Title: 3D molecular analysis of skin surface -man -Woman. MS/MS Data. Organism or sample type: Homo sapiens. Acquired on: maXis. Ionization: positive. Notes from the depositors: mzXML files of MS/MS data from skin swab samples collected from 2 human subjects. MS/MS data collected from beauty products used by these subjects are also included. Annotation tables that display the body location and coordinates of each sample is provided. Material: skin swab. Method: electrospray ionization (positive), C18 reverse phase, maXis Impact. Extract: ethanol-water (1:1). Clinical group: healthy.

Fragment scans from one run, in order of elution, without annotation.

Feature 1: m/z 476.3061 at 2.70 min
masses = [459.2765, 476.3077, 466.7457, 416.0790, 405.6589, 343.0836, 120.0766, 383.1234, 288.2081, 218.0620, 221.1381, 249.1108, 359.1409, 458.3860, 280.9896, 401.0702, 135.0988, 137.1002, 415.2427, 132.1013, 177.1178, 201.1259, 305.2557, 461.2710, 327.0622, 387.1316, 214.0163, 295.1216, 456.7512, 373.1126, 311.1851, 460.3525, 372.2212, 301.1490, 371.2389, 251.1252]
heights = [999, 616, 303, 282, 278, 274, 232, 228, 223, 219, 219, 219, 207, 207, 202, 202, 198, 198, 198, 194, 194, 194, 194, 194, 190, 190, 181, 181, 177, 173, 169, 169, 164, 160, 160, 156]

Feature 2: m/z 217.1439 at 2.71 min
masses = [217.1414, 164.1063, 128.0631, 174.0691, 174.9946, 196.0885, 186.0670, 201.0159, 131.0466, 129.0651, 130.0869, 153.0920, 166.0908, 189.0844, 115.0466, 153.0280, 160.0523, 145.0710, 198.0219, 179.1019, 215.0833, 182.1217, 201.9594]
heights = [999, 924, 850, 835, 760, 715, 671, 641, 611, 596, 596, 596, 596, 567, 552, 537, 537, 492, 477, 462, 358, 313, 164]

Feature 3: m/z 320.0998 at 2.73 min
masses = [318.1823, 188.0688, 320.0981, 160.1355, 185.1208, 149.0631, 303.1488, 304.1025, 311.0983, 202.1236, 246.0826, 269.0163, 302.1655, 174.9631, 241.1064, 268.1650, 287.0944, 106.0686, 161.0990, 144.0755, 287.1450, 131.0056, 153.0891, 179.0115, 203.0329, 227.1721, 249.1046, 258.0864, 128.9792, 235.0750, 123.0147, 274.0800, 159.0919, 151.0379, 199.0652, 231.0976]
heights = [999, 501, 431, 236, 232, 229, 217, 214, 210, 203, 203, 203, 199, 195, 192, 184, 184, 173, 173, 170, 170, 166, 166, 166, 166, 166, 166, 166, 162, 162, 159, 151, 147, 144, 140, 140]

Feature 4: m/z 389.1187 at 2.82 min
masses = [389.1205, 237.1484, 290.0899, 149.0218, 373.2203, 282.2153, 297.9903, 251.0496, 323.0971, 140.0193, 205.0599, 261.2228, 136.0791, 198.1368, 287.0639, 291.1960, 281.2499, 387.2100, 155.1032, 145.0614, 279.1644, 162.9864, 345.1289, 151.8951, 341.1032, 291.8178, 353.1802, 370.1699, 320.0563, 218.0679, 371.2351, 176.1233, 356.8364, 323.1222, 374.1013, 159.0869]
heights = [999, 208, 195, 175, 165, 159, 159, 155, 155, 152, 152, 152, 149, 149, 149, 142, 139, 139, 136, 132, 132, 126, 122, 116, 116, 109, 106, 106, 103, 99, 99, 96, 93, 89, 69, 66]

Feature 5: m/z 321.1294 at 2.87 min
masses = [275.0724, 273.1021, 270.0616, 177.0568, 195.1142, 181.0408, 305.1547, 94.0606, 123.9767, 319.2282, 110.9759, 236.8755, 121.0819, 319.1772, 223.0986, 228.1508, 228.9663, 302.1028, 119.0493, 132.9559, 303.1273, 259.0974, 286.0765, 125.0894, 197.8174, 209.1469, 278.0944, 287.1244, 303.1554, 151.0304, 226.0633, 277.1692, 116.0628, 186.2216, 274.1786, 127.1166]
heights = [999, 982, 931, 914, 914, 863, 863, 847, 847, 830, 813, 813, 796, 796, 762, 762, 762, 762, 745, 728, 728, 711, 711, 694, 694, 694, 677, 677, 643, 626, 626, 626, 610, 610, 610, 593]

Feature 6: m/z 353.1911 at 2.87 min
masses = [351.1757, 353.1921, 293.0863, 318.0865, 181.0425, 280.1227, 110.9759, 333.8019, 307.0838, 332.1277, 336.1149, 219.1418, 89.9505, 205.0939, 281.0628, 348.0892, 293.2098, 181.0622, 337.1556, 119.0841, 313.0027, 351.2127, 309.2325, 323.2256, 227.0969, 238.0195, 156.1508, 351.2070, 125.0650, 351.1146, 335.2361, 105.0624, 351.2787, 192.7804]
heights = [999, 792, 525, 525, 500, 465, 456, 456, 448, 448, 439, 405, 379, 379, 379, 370, 362, 327, 327, 319, 319, 319, 301, 284, 276, 276, 267, 267, 258, 241, 233, 198, 198, 86]

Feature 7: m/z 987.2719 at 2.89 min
masses = [505.1313, 506.1342, 507.1396, 491.1609, 502.1249, 610.6356, 343.1011, 509.1446, 534.1135, 503.1333, 405.2378, 466.4099, 225.0052, 474.1225, 666.1793, 124.0476, 181.0484, 519.1469, 182.0544, 167.0899, 604.1757, 475.1218, 153.0574, 205.0397, 211.1404, 293.1382, 697.1993, 369.0445, 500.6587, 505.0369, 621.3892, 181.0702, 869.9121, 903.1787, 259.0141, 326.0980]
heights = [999, 268, 171, 133, 129, 109, 104, 104, 103, 101, 89, 89, 83, 83, 82, 79, 79, 79, 77, 76, 76, 74, 71, 71, 71, 71, 70, 67, 67, 67, 67, 65, 65, 65, 64, 64]

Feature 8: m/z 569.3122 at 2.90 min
masses = [569.3130, 309.1624, 267.1194, 257.9805, 193.0817, 391.1515, 567.3931, 249.1130, 552.3101, 323.1325, 284.1441, 420.1238, 205.0397, 361.1688, 276.1495, 344.1088, 249.1298, 372.0827, 148.0634, 415.1333, 443.1950, 188.0675, 366.1440, 383.4209, 137.0791, 237.0041, 249.1195, 250.9043, 251.0809, 307.1569, 186.1428, 310.1570, 311.1902, 480.1609, 482.3134, 164.1189]
heights = [999, 493, 252, 197, 153, 148, 148, 145, 145, 142, 137, 137, 134, 134, 131, 131, 129, 129, 118, 118, 118, 115, 115, 115, 112, 112, 112, 112, 112, 112, 110, 110, 110, 110, 110, 107]

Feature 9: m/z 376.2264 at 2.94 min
masses = [217.1355, 323.1473, 371.6879, 320.0992, 357.1524, 361.1240, 137.0560, 245.0814, 249.1146, 282.0851, 245.1337, 302.1008, 169.1313, 321.0435, 253.0087, 297.1733, 305.1481, 209.0637, 250.0845, 123.1141, 213.1903, 215.0601, 241.0817, 246.0919, 312.1656, 218.1385, 261.1585, 339.0810, 195.0588, 258.1280, 299.1494, 311.1116, 360.3604, 191.0739, 339.1763, 167.0927]
heights = [999, 630, 582, 572, 543, 514, 495, 485, 485, 475, 466, 466, 456, 446, 437, 437, 437, 427, 417, 407, 407, 407, 407, 407, 407, 398, 388, 388, 378, 378, 378, 378, 378, 349, 349, 330]

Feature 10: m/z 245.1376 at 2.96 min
masses = [245.1369, 171.1007, 172.1044, 163.0245, 176.9324, 207.1342, 170.9713, 200.0857, 106.9415, 211.1377, 181.1189, 187.0782, 99.0354, 191.0738, 227.1240, 189.1063, 163.0753, 228.1239, 175.9939, 202.9562, 129.1465]
heights = [999, 592, 359, 252, 204, 200, 189, 189, 185, 163, 159, 155, 152, 152, 152, 141, 137, 137, 133, 118, 63]

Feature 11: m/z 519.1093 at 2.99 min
masses = [519.1168, 323.2365, 511.7370, 274.1227, 473.2261, 121.0622, 507.5046, 150.1926, 448.1616, 149.0970, 193.0901, 291.1178, 516.2174, 258.0638, 477.3264, 516.2762, 517.1754, 163.0423, 209.1527, 387.2098, 142.1042, 393.1421, 259.1135, 517.3757, 302.1068, 502.5312, 366.0914, 356.7798, 502.1386, 246.8948, 268.1648, 375.1528, 516.3666, 120.0744, 239.1663, 503.1150]
heights = [999, 309, 309, 266, 266, 240, 232, 227, 227, 219, 206, 206, 201, 193, 193, 193, 193, 189, 189, 189, 184, 184, 180, 180, 171, 171, 167, 163, 163, 159, 159, 159, 159, 154, 150, 150]

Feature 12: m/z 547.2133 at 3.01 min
masses = [547.2130, 544.2080, 271.1016, 323.6947, 305.1397, 441.1698, 415.1012, 532.2711, 124.0408, 383.3190, 310.1958, 368.0972, 503.1783, 545.1611, 110.0804, 130.0619, 526.5062, 185.1207, 126.0910, 361.1086, 402.1311, 540.2628, 162.1566, 169.0950, 263.0949, 267.1479, 187.8903, 346.1797, 454.1178, 463.1665, 512.0883, 527.9911, 269.0031, 307.1572, 343.1499, 137.0629]
heights = [999, 188, 154, 88, 85, 83, 81, 81, 79, 73, 72, 72, 72, 72, 70, 70, 70, 69, 67, 67, 67, 67, 66, 66, 66, 66, 64, 64, 64, 64, 63, 63, 62, 60, 60, 59]

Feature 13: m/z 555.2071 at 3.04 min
masses = [181.0469, 267.1564, 343.1122, 293.1335, 268.1562, 182.0523, 310.1220, 475.1198, 326.0981, 180.1475, 184.9419, 531.7658, 227.1029, 353.1837, 207.0823, 293.0633, 331.1129, 541.1788, 295.0940, 295.1609, 154.0909, 291.1091, 384.1687, 506.9934, 552.2869, 138.0620, 296.1479, 309.1695, 393.1371, 290.0896, 214.0773, 307.1117, 360.1182, 126.8587, 191.0709, 294.1379]
heights = [999, 363, 353, 306, 269, 264, 259, 259, 250, 240, 240, 236, 226, 226, 221, 217, 212, 212, 207, 207, 203, 203, 203, 203, 203, 198, 198, 198, 198, 193, 189, 189, 189, 184, 179, 179]

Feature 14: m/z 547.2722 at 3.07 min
masses = [285.1280, 267.1529, 528.9792, 286.1714, 287.1312, 215.0715, 231.0520, 352.1148, 149.0630, 201.1315, 139.0389, 337.1593, 355.1689, 168.9759, 297.1112, 106.0399, 153.0895, 167.0771, 171.1040, 301.1040, 123.8748, 325.2254, 489.7287, 525.2962, 169.9890, 247.1450, 282.1516, 385.7073, 526.5103, 545.2703, 245.1341, 130.1004, 307.1013, 151.0328, 245.0780, 299.1249]
heights = [999, 397, 397, 352, 307, 290, 284, 278, 272, 272, 267, 267, 267, 261, 261, 255, 255, 255, 255, 255, 250, 250, 250, 250, 244, 238, 238, 238, 238, 238, 233, 227, 227, 221, 221, 221]

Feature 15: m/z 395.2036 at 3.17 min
masses = [395.2025, 207.0652, 181.1746, 256.0883, 393.1877, 290.0793, 229.1710, 393.2307, 387.6913, 295.1930, 115.0337, 247.0666, 382.9135, 211.0979, 324.0991, 331.1815, 301.1038, 332.1783, 208.0085, 227.0908, 307.1325, 120.0569, 122.0342, 283.2122, 393.1536, 129.0763, 167.0641, 337.1262, 190.0186, 220.0353, 249.1074, 335.1776, 329.1744, 125.0916, 203.1432, 345.6833]
heights = [999, 247, 223, 212, 208, 204, 200, 196, 192, 188, 180, 180, 180, 176, 172, 172, 161, 161, 157, 157, 153, 149, 149, 149, 145, 141, 141, 141, 137, 137, 137, 137, 133, 129, 129, 125]

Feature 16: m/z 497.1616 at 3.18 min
masses = [497.1611, 281.1541, 299.1555, 107.0488, 494.2930, 460.2751, 209.9564, 143.1070, 181.0482, 240.1026, 139.0857, 154.0241, 339.0584, 364.1782, 152.0495, 153.0451, 215.0889, 266.1436, 173.0856, 272.9342, 352.1087, 456.1256, 197.1292, 105.0705, 292.1235, 317.1571, 169.0612, 185.0528, 316.9905, 325.0888, 343.1200, 441.1902, 215.0276, 252.1036, 495.2227, 110.0761]
heights = [999, 343, 279, 239, 209, 205, 198, 182, 182, 182, 178, 178, 178, 178, 175, 175, 175, 175, 168, 168, 168, 168, 165, 161, 155, 155, 151, 151, 151, 151, 151, 151, 148, 148, 148, 145]

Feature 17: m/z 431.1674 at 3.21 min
masses = [431.1662, 341.2021, 152.0177, 245.1590, 379.0755, 429.1522, 398.2608, 191.0629, 260.1171, 189.0569, 311.1919, 130.0618, 176.9111, 221.0610, 275.2110, 370.1274, 311.1042, 216.0708, 267.0316, 195.0613, 416.9845, 216.1235, 295.1555, 323.0932, 277.1227, 412.2188, 414.6550, 393.2287, 255.1211, 288.0796, 296.3055, 375.1372, 395.2599, 124.0454, 214.1647, 322.0709]
heights = [999, 450, 404, 390, 390, 390, 364, 344, 344, 337, 337, 318, 318, 318, 318, 318, 311, 304, 304, 298, 298, 284, 284, 278, 271, 271, 271, 265, 258, 258, 258, 258, 258, 251, 251, 251]

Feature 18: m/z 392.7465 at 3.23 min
masses = [391.2079, 149.0217, 206.1242, 358.9182, 144.0754, 377.2759, 296.1309, 374.1396, 167.0385, 298.1825, 304.1612, 276.1496, 181.0489, 232.1272, 299.0458, 384.2511, 317.0687, 249.1075, 373.2508, 120.0722, 279.1974, 329.0844, 373.1509, 149.0557, 208.1379, 143.1095, 273.1547, 309.1485, 225.0322, 391.1713, 150.0902, 375.1653, 303.2941, 359.0880]
heights = [999, 469, 363, 318, 307, 307, 301, 296, 279, 279, 279, 273, 262, 262, 257, 257, 251, 246, 246, 240, 240, 240, 240, 234, 234, 229, 229, 229, 223, 223, 212, 212, 206, 201]

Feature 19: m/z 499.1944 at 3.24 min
masses = [499.1966, 496.1869, 248.0821, 283.1522, 137.0606, 173.0779, 165.0740, 325.0999, 349.1559, 367.1471, 459.7889, 107.0507, 276.7751, 496.2246, 391.7464, 497.2422, 371.1852, 452.2197, 133.0845, 415.2066, 209.0837, 485.1021, 153.0575, 373.1241, 123.0367, 180.1021, 299.1491, 319.2236, 343.1123, 351.0775, 441.2868, 412.2353, 233.8376, 406.1721, 331.1203, 489.1256]
heights = [999, 178, 115, 114, 112, 102, 98, 97, 97, 93, 87, 85, 85, 85, 83, 83, 79, 79, 78, 78, 76, 76, 74, 74, 72, 72, 72, 72, 72, 72, 72, 70, 68, 68, 64, 64]

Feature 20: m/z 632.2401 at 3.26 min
masses = [335.1720, 336.1771, 517.5840, 159.0718, 583.7949, 303.1155, 176.1100, 520.5812, 601.1470, 183.0845, 470.5414, 110.0637, 323.1757, 351.1744, 416.1886, 175.9674, 209.0766, 195.0976, 315.1601, 358.1646, 613.1519, 338.1688, 285.1584, 97.0274, 206.9194, 332.6504, 339.0478, 477.7570, 581.1434, 151.0378, 181.0516, 285.0643, 316.1640, 319.1158, 337.1614, 366.1943]
heights = [999, 899, 774, 762, 762, 749, 724, 699, 699, 687, 687, 674, 649, 637, 637, 599, 574, 562, 562, 562, 562, 549, 537, 524, 524, 524, 512, 512, 512, 500, 500, 500, 500, 500, 500, 500]

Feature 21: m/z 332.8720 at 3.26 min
masses = [332.8693, 261.8338, 250.1508, 258.0775, 250.1736, 202.1026, 331.1178, 143.0953, 262.1635, 288.0939, 288.8504, 159.0592, 203.1491, 199.1016, 114.0561, 285.1786, 136.0559, 117.9985, 301.1594, 205.0114, 286.1205, 331.1493, 145.0470, 314.1906, 121.1016, 223.0928, 274.8745, 164.1063, 284.0538, 140.0428, 283.1555, 141.0929, 295.2002, 313.1965, 296.2029]
heights = [999, 722, 566, 560, 404, 358, 358, 335, 329, 329, 318, 300, 294, 289, 271, 260, 254, 248, 248, 237, 237, 231, 225, 225, 219, 214, 214, 208, 208, 196, 196, 191, 191, 191, 185]

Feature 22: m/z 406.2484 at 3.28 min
masses = [406.2486, 177.1131, 199.1225, 221.1443, 398.1698, 133.0833, 243.1453, 112.0858, 265.2396, 91.0165, 203.0754, 217.0844, 362.2290, 217.1401, 293.0703, 192.0848, 301.1145, 390.3729, 186.0534, 343.1978, 125.9301, 209.1125, 314.6847, 111.0766, 370.2310, 170.9791, 260.1559, 226.0964, 278.0912, 395.7232, 167.0720, 179.0654, 387.2334, 375.1452, 387.1081, 391.2502]
heights = [999, 900, 654, 641, 641, 629, 629, 617, 617, 604, 604, 604, 604, 592, 579, 567, 567, 567, 555, 555, 542, 542, 542, 530, 530, 518, 518, 506, 506, 506, 493, 493, 493, 481, 481, 481]

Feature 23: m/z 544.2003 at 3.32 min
masses = [185.0822, 181.0504, 343.1024, 509.8159, 325.0834, 199.0578, 344.1102, 481.5007, 193.1674, 334.6714, 137.0605, 283.1553, 153.0583, 289.3510, 295.1212, 235.1632, 269.1563, 498.4976, 238.0531, 178.1282, 229.0083, 248.9629, 197.0147, 414.2862, 493.2140, 125.0598, 173.0568, 249.0728, 542.3041, 154.0575, 184.0929, 453.9393, 110.0343, 126.0417, 183.0495, 186.0722]
heights = [999, 866, 487, 448, 428, 399, 364, 310, 285, 285, 280, 280, 261, 261, 256, 251, 241, 236, 231, 226, 226, 226, 221, 221, 221, 217, 217, 217, 217, 212, 212, 212, 207, 207, 207, 207]

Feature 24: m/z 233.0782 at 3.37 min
masses = [233.0765, 189.1171, 111.0220, 203.1745, 113.9668, 151.0401, 153.1535, 179.0565, 178.9740, 231.0822, 191.0819, 215.1269, 123.0808, 123.9811, 180.1261, 213.1668, 167.0667, 193.0817, 192.9738, 169.0819, 175.1103, 201.0891]
heights = [999, 631, 568, 568, 547, 515, 494, 494, 484, 484, 473, 463, 442, 431, 431, 400, 379, 368, 358, 347, 273, 105]

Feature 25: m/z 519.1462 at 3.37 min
masses = [519.1475, 134.1150, 367.1010, 339.1172, 278.1109, 325.1104, 183.0979, 424.1024, 318.9781, 364.1555, 347.1503, 421.2260, 267.1357, 501.3002, 364.6912, 119.0406, 459.1871, 298.1824, 426.1747, 205.0711, 386.1998, 449.2574, 450.0593, 121.0643, 195.1030, 273.1086, 180.0700, 191.0516, 338.1942, 161.0609, 271.1256, 229.9189, 453.2061, 173.1092, 471.1370, 516.6966]
heights = [999, 330, 324, 283, 278, 278, 273, 268, 263, 258, 252, 252, 247, 247, 242, 237, 237, 232, 232, 227, 227, 227, 227, 216, 216, 216, 211, 211, 211, 206, 206, 201, 201, 196, 196, 196]

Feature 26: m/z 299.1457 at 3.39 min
masses = [299.1471, 257.2472, 265.1454, 279.1382, 280.2192, 253.0273, 237.2187, 199.0958, 107.0876, 161.0988, 297.1450, 295.1487, 234.0597, 262.1368, 281.2162, 264.0479, 283.1755, 93.0703, 133.0959, 145.0661, 153.0500, 279.1773, 101.0579, 122.1618, 269.0029, 239.2400, 265.1746, 107.0465, 196.0828, 145.9087, 189.0882, 190.0900, 229.0686, 239.1235, 141.0550, 156.9950]
heights = [999, 675, 425, 361, 351, 345, 330, 298, 287, 287, 287, 276, 271, 271, 271, 266, 266, 260, 260, 260, 260, 260, 255, 255, 250, 244, 244, 239, 234, 229, 229, 229, 229, 223, 218, 218]

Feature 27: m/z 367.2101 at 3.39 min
masses = [367.2093, 365.1842, 95.9559, 251.1247, 144.0584, 273.0724, 293.1450, 365.1344, 277.0962, 291.1549, 341.1359, 365.0980, 249.1451, 303.1103, 143.8580, 158.0641, 168.1102, 229.0626, 331.1852, 141.0928, 287.0805, 295.0222, 334.1837, 172.9312, 307.1221, 335.1413, 193.0817, 293.0973, 330.1683, 311.1357, 297.1763, 347.2319, 313.1083, 350.2014, 306.6828, 277.9516]
heights = [999, 147, 128, 126, 103, 100, 98, 92, 90, 88, 88, 87, 85, 85, 83, 83, 83, 83, 83, 79, 79, 79, 79, 77, 77, 77, 73, 70, 70, 68, 64, 64, 60, 60, 58, 55]

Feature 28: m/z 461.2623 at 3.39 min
masses = [459.2428, 459.1591, 321.1999, 323.1254, 276.1528, 443.2746, 233.0043, 337.1043, 237.0729, 271.0961, 251.1629, 413.1891, 425.2508, 418.1313, 459.2937, 253.0526, 367.2040, 291.1006, 163.0777, 267.0511, 210.0862, 237.1053, 232.1211, 316.1797, 306.1462, 352.1558, 434.2118, 146.9998, 295.1555, 367.1544, 251.1282, 306.0975, 401.1974, 265.1616, 288.0897, 250.1042]
heights = [999, 818, 605, 605, 596, 575, 565, 555, 515, 515, 504, 504, 504, 494, 494, 484, 474, 464, 454, 454, 434, 434, 424, 424, 404, 404, 404, 394, 394, 383, 373, 373, 373, 363, 363, 353]

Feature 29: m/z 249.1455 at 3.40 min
masses = [193.1209, 95.0844, 247.1302, 199.0593, 216.0532, 153.0894, 232.0786, 111.1017, 221.1143, 130.8961, 96.8548, 171.1091, 179.0672, 167.1053, 108.0186, 203.0610, 141.0857, 207.1390, 220.7959, 190.2052, 115.8420]
heights = [999, 868, 836, 803, 803, 754, 688, 671, 639, 622, 606, 573, 573, 557, 541, 475, 426, 328, 213, 147, 98]

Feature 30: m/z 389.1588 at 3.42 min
masses = [167.0726, 387.1462, 223.1372, 359.1458, 120.9242, 370.2077, 344.1273, 253.1127, 305.6867, 231.1094, 267.0576, 353.1424, 137.0558, 182.0436, 381.4700, 149.0216, 351.2077, 223.8334, 269.0877, 287.0838, 341.1338, 267.1129, 351.2636, 353.0601, 151.1037, 211.1722, 329.1935, 235.1357, 347.1873, 171.1143, 331.0910, 225.0768, 248.0844, 298.0793, 301.0728, 306.1218]
heights = [999, 834, 680, 659, 626, 626, 615, 593, 593, 571, 571, 560, 549, 549, 549, 538, 538, 527, 527, 527, 527, 516, 516, 516, 505, 494, 494, 472, 472, 461, 461, 450, 450, 450, 450, 450]

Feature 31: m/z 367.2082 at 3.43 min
masses = [367.2090, 251.1242, 365.1390, 365.1936, 309.1688, 293.1349, 306.8223, 106.9827, 339.3152, 292.1543, 189.2403, 252.1480, 225.0650, 357.0918, 277.1294, 227.1359, 152.0471, 213.1145, 220.8599, 232.2121, 251.1514, 271.9357, 334.2129, 212.0815, 336.1842, 265.1422, 277.0996, 347.1764, 131.0009, 172.0033, 252.1227, 123.0764, 347.0392, 166.0009, 215.0365, 253.1255]
heights = [999, 291, 216, 210, 201, 132, 110, 104, 102, 98, 96, 96, 92, 92, 90, 88, 85, 85, 85, 85, 85, 85, 85, 83, 83, 79, 79, 77, 73, 73, 73, 71, 71, 69, 67, 67]

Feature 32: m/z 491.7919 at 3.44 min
masses = [491.7971, 483.7902, 489.2707, 461.2579, 243.1563, 475.2067, 312.7000, 442.1064, 453.2062, 483.2712, 177.9876, 245.1310, 233.0925, 460.7067, 235.1114, 145.0997, 265.1617, 273.1317, 459.2298, 155.1030, 313.1647, 367.1927, 452.2534, 205.0825, 236.0095, 489.8079, 199.1296, 132.1104, 295.1453, 297.1078, 308.0856, 283.7686, 489.2323, 104.9890, 436.1384, 489.3059]
heights = [999, 961, 619, 580, 571, 571, 542, 542, 533, 533, 485, 485, 466, 457, 447, 438, 438, 428, 428, 419, 419, 419, 419, 409, 400, 400, 390, 380, 380, 380, 380, 371, 361, 352, 352, 352]

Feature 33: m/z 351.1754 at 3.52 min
masses = [351.1720, 349.1976, 189.0706, 292.7942, 215.0657, 259.0974, 223.0957, 331.1600, 349.1477, 223.1403, 293.1417, 165.0842, 319.1666, 198.9499, 259.1391, 296.1651, 204.9771, 271.1224, 235.0918, 336.1295, 300.1343, 310.1782, 289.1041, 234.0659, 332.1495, 344.6704, 252.1543, 131.0511, 291.1177, 235.1542, 303.3564, 337.0752, 233.8558, 234.0141, 105.0686, 293.7690]
heights = [999, 621, 344, 331, 324, 324, 317, 311, 311, 304, 304, 290, 290, 284, 284, 284, 277, 277, 263, 257, 250, 250, 236, 229, 229, 216, 209, 202, 182, 169, 162, 162, 148, 148, 142, 142]

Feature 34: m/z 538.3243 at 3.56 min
masses = [538.3238, 509.9892, 523.8242, 519.5012, 299.0563, 516.3036, 151.0329, 227.1631, 352.1860, 252.1134, 411.2500, 536.8221, 265.1133, 465.1991, 496.1450, 498.5107, 535.2523, 475.2200, 477.0223, 501.0022, 251.0685, 286.1340, 322.8896, 295.1832, 318.1862, 341.0334, 229.1502, 293.1214, 343.1500, 535.3215, 139.0742, 351.1820, 381.2295, 388.1034, 225.1120, 392.0775]
heights = [999, 758, 592, 564, 481, 481, 463, 463, 463, 453, 453, 453, 444, 435, 435, 435, 435, 426, 426, 426, 416, 416, 416, 407, 407, 398, 379, 379, 379, 379, 370, 370, 370, 370, 361, 361]

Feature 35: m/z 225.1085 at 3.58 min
masses = [225.1078, 207.1344, 133.0111, 205.1227, 167.1030, 160.0700, 209.1489, 109.1033, 113.9606, 141.9573, 165.0511, 182.0843, 186.9913, 127.0764, 183.0493, 109.0513, 130.8645, 95.0458, 99.0394, 210.0145, 171.0782, 191.1427, 193.0461, 159.0744, 183.1251, 101.0201, 165.0921, 223.1347, 185.9993, 186.9532, 223.0931, 127.1145, 127.0405, 155.0859, 189.0873, 164.0809]
heights = [999, 402, 364, 353, 342, 304, 304, 282, 282, 282, 277, 266, 266, 261, 261, 255, 255, 250, 250, 250, 244, 244, 239, 228, 228, 223, 223, 223, 217, 217, 217, 212, 206, 206, 206, 190]

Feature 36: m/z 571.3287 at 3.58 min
masses = [571.3350, 568.8562, 405.3066, 461.7631, 173.1357, 539.3200, 232.1317, 567.6265, 175.0553, 351.1188, 526.5100, 533.0892, 527.0037, 569.3507, 231.1189, 348.1046, 537.3298, 402.0596, 188.1116, 369.1790, 569.1801, 273.0761, 276.1599, 347.1361, 419.1175, 544.6902, 242.0406, 387.1436, 303.9881, 525.6801, 235.0080, 538.8256, 133.0849, 166.0909, 177.1127, 350.1483]
heights = [999, 495, 292, 292, 272, 256, 252, 248, 244, 235, 231, 231, 227, 227, 223, 223, 223, 219, 215, 215, 215, 211, 211, 211, 211, 211, 207, 203, 195, 195, 191, 191, 187, 187, 187, 187]

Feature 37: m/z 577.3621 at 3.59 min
masses = [339.1287, 209.0775, 573.5357, 571.3500, 298.2104, 569.2635, 217.1080, 575.2485, 153.0528, 492.2121, 191.0657, 463.6597, 553.3687, 99.0434, 283.0453, 129.1037, 176.0706, 340.1227, 373.1321, 575.2144, 106.0297, 269.1143, 461.0791, 354.2210, 310.1190, 349.1643, 524.8317, 562.1724, 177.0554, 231.1401, 301.1010, 435.2167, 531.2619, 252.1010, 256.1206, 320.1099]
heights = [999, 561, 432, 401, 382, 370, 351, 345, 339, 339, 327, 302, 302, 296, 296, 290, 290, 290, 284, 284, 278, 278, 278, 271, 265, 265, 265, 265, 259, 259, 259, 259, 259, 253, 253, 253]

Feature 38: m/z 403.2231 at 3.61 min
masses = [401.1505, 317.1122, 386.2118, 122.0167, 383.1583, 368.2079, 365.1667, 370.1544, 365.2314, 367.3568, 158.0167, 230.2058, 297.1010, 220.9458, 297.0701, 221.0579, 277.3416, 217.1342, 221.1588, 267.1001, 299.1904, 322.1032, 109.0638, 375.1914, 393.2210, 225.0800, 329.1829, 191.0352, 115.0359, 247.0700, 315.0802, 272.0901, 293.2065, 385.1369, 401.2134, 107.0424]
heights = [999, 583, 340, 330, 308, 302, 297, 270, 265, 259, 254, 254, 254, 248, 248, 243, 238, 232, 232, 232, 232, 232, 227, 227, 227, 221, 221, 216, 211, 211, 211, 205, 205, 205, 200, 194]

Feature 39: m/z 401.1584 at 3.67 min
masses = [217.0862, 401.1594, 383.1542, 399.2018, 245.1366, 261.0954, 365.1972, 257.1311, 235.1024, 399.2408, 269.0420, 277.1130, 291.0953, 316.0985, 207.0683, 349.2452, 353.1195, 218.0884, 347.2359, 349.1945, 384.1625, 237.0319, 248.0815, 347.1580, 128.0631, 305.1722, 359.1711, 131.0511, 163.0423, 249.0479, 239.1509, 247.1232, 253.1003, 293.0797, 351.1223, 131.0807]
heights = [999, 724, 716, 641, 624, 624, 549, 516, 508, 458, 450, 450, 450, 450, 441, 441, 433, 425, 425, 425, 425, 416, 416, 416, 408, 408, 400, 383, 383, 383, 375, 375, 375, 375, 375, 366]

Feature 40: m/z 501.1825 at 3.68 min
masses = [441.1530, 442.1553, 253.0560, 355.1189, 481.2804, 322.1189, 219.0388, 162.1287, 278.0149, 199.0988, 498.2395, 281.1597, 395.2087, 408.9284, 498.8661, 122.9573, 177.0834, 333.2496, 207.0998, 377.1562, 474.0319, 443.1516, 437.2407, 463.2522, 343.1582, 293.0771, 486.1415, 267.1652, 213.1088, 381.0080, 383.0074, 389.2530, 498.3328, 108.0207, 179.0753, 475.1201]
heights = [999, 353, 141, 139, 137, 134, 130, 123, 123, 121, 121, 112, 109, 109, 109, 107, 105, 102, 100, 100, 100, 98, 96, 96, 93, 86, 86, 84, 82, 82, 82, 82, 82, 80, 80, 80]
